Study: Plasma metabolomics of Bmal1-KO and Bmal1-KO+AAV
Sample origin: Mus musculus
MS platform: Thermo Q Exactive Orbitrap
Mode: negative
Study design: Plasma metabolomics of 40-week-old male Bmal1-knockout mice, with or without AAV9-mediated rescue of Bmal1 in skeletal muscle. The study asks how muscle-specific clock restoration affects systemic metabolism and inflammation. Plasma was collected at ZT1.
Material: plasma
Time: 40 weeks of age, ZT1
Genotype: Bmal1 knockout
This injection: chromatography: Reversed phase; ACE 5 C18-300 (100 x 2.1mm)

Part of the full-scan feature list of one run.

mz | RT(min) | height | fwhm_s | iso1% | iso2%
359.189 | 11.05 | 1.6e5 | 3 | 24 | -
407.279 | 11.05 | 1.6e5 | 3 | 28 | -
266.997 | 11.05 | 1.3e5 | 4 | - | -
255.121 | 11.07 | 2.3e5 | 3 | 11 | -
193.050 | 11.07 | 3.3e5 | 3 | 12 | -
185.118 | 11.07 | 1.6e5 | 4 | - | -
163.040 | 11.08 | 2.1e5 | 5 | 11 | -
297.047 | 11.08 | 1.8e5 | 3 | 26 | 16
298.165 | 11.09 | 1.7e5 | 2 | 18 | -
301.121 | 11.11 | 1.6e5 | 8 | 16 | -
285.207 | 11.12 | 3.6e5 | 3 | 16 | -
207.102 | 11.12 | 1.4e5 | 3 | 13 | -
203.129 | 11.12 | 2.1e5 | 3 | 10 | -
556.325 | 11.13 | 2.5e5 | 3 | 31 | 7
251.126 | 11.13 | 2.4e5 | 3 | 14 | -
412.141 | 11.13 | 2.2e5 | 3 | 20 | 7
245.118 | 11.14 | 1.3e5 | 3 | 18 | -
239.165 | 11.15 | 2.4e5 | 3 | 15 | -
257.176 | 11.16 | 3.1e5 | 3 | 16 | -
533.311 | 11.16 | 4.4e5 | 3 | 32 | 8
321.147 | 11.18 | 2.0e5 | 7 | 15 | 5
351.054 | 11.18 | 1.8e5 | 3 | 18 | -
262.144 | 11.19 | 2.2e5 | 3 | 17 | -
238.108 | 11.20 | 2.3e5 | 3 | 12 | -
403.046 | 11.21 | 2.0e5 | 3 | 21 | 5
359.189 | 11.21 | 6.9e5 | 4 | 20 | 4
173.118 | 11.22 | 4.1e5 | 5 | 11 | -
233.121 | 11.22 | 1.5e5 | 3 | 16 | -
241.144 | 11.22 | 1.4e5 | 3 | - | -
215.165 | 11.23 | 3.8e5 | 3 | 14 | -
226.145 | 11.25 | 4.6e5 | 5 | 13 | -
393.228 | 11.27 | 2.6e5 | 3 | 23 | 3
180.079 | 11.27 | 2.2e5 | 5 | - | -
264.049 | 11.27 | 1.3e5 | 3 | 12 | -
247.058 | 11.27 | 5.6e5 | 4 | 11 | 2
181.087 | 11.27 | 1.1e5 | 4 | 11 | -
190.051 | 11.28 | 1.3e5 | 3 | 14 | -
269.045 | 11.28 | 3.3e5 | 3 | 15 | -
307.130 | 11.28 | 2.2e5 | 3 | 16 | -
272.169 | 11.28 | 1.6e5 | 3 | 18 | -
407.279 | 11.28 | 1.3e5 | 3 | 26 | -
227.129 | 11.30 | 1.2e5 | 8 | 15 | -
342.137 | 11.30 | 2.8e5 | 3 | 17 | -
401.254 | 11.31 | 1.4e5 | 3 | 24 | -
239.059 | 11.32 | 7.2e5 | 3 | - | -
240.059 | 11.32 | 1.3e5 | 3 | - | -
214.072 | 11.33 | 1.9e5 | 3 | 9 | -
288.145 | 11.33 | 2.9e5 | 3 | 14 | -
253.105 | 11.35 | 1.6e5 | 3 | 12 | -
270.171 | 11.35 | 6.8e5 | 3 | 14 | -
211.134 | 11.36 | 1.5e5 | 4 | 13 | -
169.087 | 11.36 | 1.5e5 | 4 | 11 | -
243.102 | 11.37 | 3.0e5 | 3 | 16 | -
199.134 | 11.37 | 1.4e5 | 7 | 15 | -
316.947 | 11.40 | 1.6e5 | 28 | - | -
165.092 | 11.41 | 4.7e5 | 3 | 11 | -
253.144 | 11.41 | 2.1e5 | 4 | 16 | -
301.121 | 11.41 | 1.1e5 | 14 | - | -
294.132 | 11.43 | 1.3e5 | 3 | 14 | -
129.976 | 11.44 | 1.4e5 | 28 | - | -
214.072 | 11.44 | 2.3e5 | 3 | 8 | -
288.145 | 11.44 | 2.3e5 | 3 | 15 | -
171.066 | 11.44 | 1.5e5 | 3 | 10 | -
213.149 | 11.44 | 1.4e5 | 3 | 14 | -
255.160 | 11.45 | 1.8e5 | 3 | 17 | -
255.121 | 11.46 | 3.6e5 | 3 | 12 | -
251.092 | 11.47 | 1.2e5 | 3 | 15 | -
192.945 | 11.48 | 2.1e5 | 3 | 6 | -
256.939 | 11.48 | 3.8e5 | 3 | 9 | 67
144.962 | 11.48 | 2.4e5 | 3 | 6 | 60
451.270 | 11.49 | 6.3e5 | 3 | 27 | 5
250.144 | 11.50 | 6.9e5 | 3 | 16 | 1
580.324 | 11.51 | 1.6e5 | 3 | 38 | 9
850.560 | 11.51 | 1.1e5 | 20 | - | -
400.099 | 11.53 | 6.4e5 | 2 | 23 | -
376.137 | 11.53 | 1.8e5 | 1 | - | -
468.086 | 11.53 | 1.2e5 | 1 | 29 | -
245.118 | 11.53 | 3.0e5 | 2 | 13 | -
285.207 | 11.53 | 1.6e5 | 2 | 16 | -
394.081 | 11.54 | 2.6e5 | 2 | - | -
190.326 | 11.54 | 1.2e5 | 1 | - | -
237.149 | 11.54 | 1.1e5 | 2 | - | -
378.104 | 11.54 | 1.3e5 | 1 | - | -
360.111 | 11.54 | 1.1e5 | 3 | - | -
348.085 | 11.54 | 1.9e5 | 2 | - | -
322.082 | 11.55 | 4.8e5 | 6 | - | -
324.078 | 11.55 | 1.7e5 | 3 | - | -
189.775 | 11.55 | 4.1e5 | 1 | - | -
554.245 | 11.55 | 1.5e5 | 2 | - | -
619.223 | 11.55 | 2.9e5 | 2 | 37 | -
221.082 | 11.55 | 2.7e5 | 4 | - | -
538.241 | 11.55 | 1.5e5 | 2 | - | -
300.101 | 11.56 | 4.3e5 | 3 | - | -
118.066 | 11.56 | 2.7e5 | 3 | - | -
832.332 | 11.56 | 2.3e5 | 2 | - | -
190.271 | 11.56 | 2.0e5 | 2 | - | -
190.324 | 11.56 | 6.2e5 | 1 | - | -
567.210 | 11.56 | 4.2e5 | 2 | - | -
264.572 | 11.56 | 2.8e5 | 1 | - | -
98.995 | 11.56 | 2.7e5 | 3 | - | -
190.275 | 11.56 | 2.5e5 | 3 | - | -
302.097 | 11.56 | 1.9e5 | 3 | - | -
146.061 | 11.56 | 1.8e5 | 1 | - | -
310.130 | 11.56 | 1.7e5 | 2 | - | -
189.781 | 11.56 | 4.1e5 | 1 | - | -
349.101 | 11.56 | 2.8e5 | 7 | - | -
189.827 | 11.56 | 2.3e5 | 2 | - | -
606.221 | 11.57 | 1.9e5 | 1 | - | -
877.361 | 11.58 | 6.8e5 | 2 | 40 | -
916.372 | 11.58 | 2.9e5 | 2 | 62 | -
142.066 | 11.58 | 8.6e5 | 3 | 15 | -
186.056 | 11.59 | 5.8e5 | 3 | 23 | -
130.066 | 11.59 | 1.2e5 | 2 | - | -
190.323 | 11.60 | 2.9e5 | 2 | - | -
189.775 | 11.60 | 2.1e5 | 2 | - | -
264.570 | 11.60 | 1.2e5 | 1 | - | -
147.030 | 11.60 | 1.1e5 | 100 | - | -
92.007 | 11.60 | 1.2e5 | 33 | - | -
211.135 | 11.60 | 1.9e5 | 3 | - | -
361.093 | 11.60 | 1.9e5 | 3 | - | -
213.150 | 11.61 | 2.3e5 | 3 | - | -
250.144 | 11.61 | 2.6e5 | 3 | 12 | -
400.099 | 11.61 | 4.9e5 | 3 | 20 | -
439.110 | 11.61 | 1.9e5 | 3 | 22 | -
473.326 | 11.61 | 1.1e5 | 3 | 37 | -
376.137 | 11.62 | 1.7e5 | 2 | 21 | -
468.086 | 11.62 | 1.1e5 | 3 | 16 | -
265.142 | 11.63 | 1.8e5 | 3 | 17 | -
252.160 | 11.64 | 1.1e5 | 4 | 15 | -
141.050 | 11.65 | 1.1e5 | 65 | - | -
249.113 | 11.65 | 1.9e5 | 3 | 16 | -
183.102 | 11.66 | 1.3e5 | 6 | - | -
221.118 | 11.67 | 5.4e5 | 3 | 14 | 1
289.105 | 11.67 | 3.1e5 | 3 | 16 | -
228.160 | 11.67 | 1.5e5 | 3 | 13 | -
357.093 | 11.67 | 1.1e5 | 3 | 22 | -
179.071 | 11.69 | 7.6e5 | 3 | 8 | -
247.058 | 11.69 | 2.2e5 | 3 | 14 | -
201.149 | 11.72 | 9.6e5 | 3 | 12 | -
185.118 | 11.72 | 1.4e5 | 5 | 14 | -
269.138 | 11.72 | 1.3e5 | 3 | 16 | -
180.103 | 11.76 | 1.7e5 | 3 | 11 | -
604.325 | 11.76 | 1.2e5 | 3 | 35 | 10
207.102 | 11.77 | 4.7e5 | 3 | 14 | -
251.092 | 11.77 | 6.2e5 | 3 | 18 | -
319.116 | 11.77 | 1.3e5 | 4 | 15 | -
255.160 | 11.78 | 2.1e5 | 4 | 16 | -
229.181 | 11.78 | 1.4e5 | 3 | 15 | -
158.978 | 11.78 | 4.3e5 | 90 | - | -
241.181 | 11.78 | 1.1e5 | 3 | 13 | -
265.108 | 11.79 | 1.1e5 | 4 | 16 | -
397.069 | 11.79 | 1.8e5 | 3 | 24 | -
255.027 | 11.80 | 6.3e5 | 4 | 13 | 2
187.040 | 11.80 | 6.1e5 | 4 | 12 | -
253.144 | 11.80 | 4.6e5 | 3 | 15 | -
309.170 | 11.80 | 3.9e5 | 3 | 18 | -
272.017 | 11.80 | 2.4e5 | 4 | 14 | -
323.014 | 11.80 | 1.7e5 | 4 | 14 | -
516.273 | 11.80 | 1.6e5 | 2 | 28 | 6
298.184 | 11.81 | 2.3e5 | 3 | - | -
540.273 | 11.82 | 2.1e5 | 3 | 30 | 7
223.134 | 11.82 | 1.3e5 | 3 | 15 | -
580.325 | 11.83 | 1.1e5 | 3 | 28 | 10
201.149 | 11.83 | 4.5e5 | 4 | 12 | -
240.160 | 11.85 | 2.6e5 | 4 | 16 | -
604.325 | 11.85 | 9.2e5 | 3 | 32 | 7
628.325 | 11.86 | 4.6e5 | 3 | 36 | 8
233.027 | 11.88 | 4.2e5 | 3 | 12 | 4
241.144 | 11.89 | 1.5e5 | 3 | 14 | -
252.160 | 11.90 | 6.4e5 | 4 | 16 | 2
215.165 | 11.90 | 1.4e5 | 3 | 14 | -
193.087 | 11.91 | 3.5e5 | 3 | 13 | -
311.186 | 11.93 | 3.2e5 | 3 | 18 | -
253.144 | 11.93 | 4.8e5 | 3 | 16 | 1
187.134 | 11.93 | 3.7e5 | 4 | 12 | -
376.225 | 11.94 | 1.9e5 | 3 | 22 | -
487.342 | 11.97 | 2.1e5 | 3 | 36 | 7
102.956 | 11.97 | 1.7e5 | 88 | - | -
287.222 | 11.97 | 1.3e5 | 3 | 17 | -
533.348 | 11.97 | 1.2e5 | 3 | 34 | 8
311.223 | 11.98 | 4.1e5 | 3 | 21 | -
215.051 | 11.98 | 1.1e5 | 4 | 13 | -
249.076 | 11.99 | 2.3e5 | 3 | 15 | -
180.973 | 12.02 | 3.6e5 | 89 | - | -
248.960 | 12.02 | 3.1e5 | 88 | 6 | -
239.165 | 12.03 | 2.3e5 | 3 | 15 | -
305.082 | 12.04 | 1.3e5 | 3 | 21 | -
387.275 | 12.04 | 1.1e5 | 3 | 29 | -
165.092 | 12.05 | 1.3e5 | 3 | 11 | -
233.079 | 12.05 | 1.1e5 | 3 | 10 | -
524.278 | 12.05 | 2.0e5 | 5 | 31 | -
316.947 | 12.05 | 1.8e5 | 82 | - | -
411.322 | 12.08 | 2.7e5 | 3 | 25 | 4
401.293 | 12.08 | 1.4e5 | 3 | 25 | 29
333.132 | 12.09 | 1.2e5 | 4 | 19 | -
265.144 | 12.10 | 2.4e5 | 4 | 14 | -
242.943 | 12.11 | 1.4e5 | 84 | - | -
279.157 | 12.12 | 2.4e5 | 3 | 14 | -
201.149 | 12.14 | 3.0e5 | 3 | 13 | -
255.160 | 12.15 | 1.6e5 | 3 | 15 | -
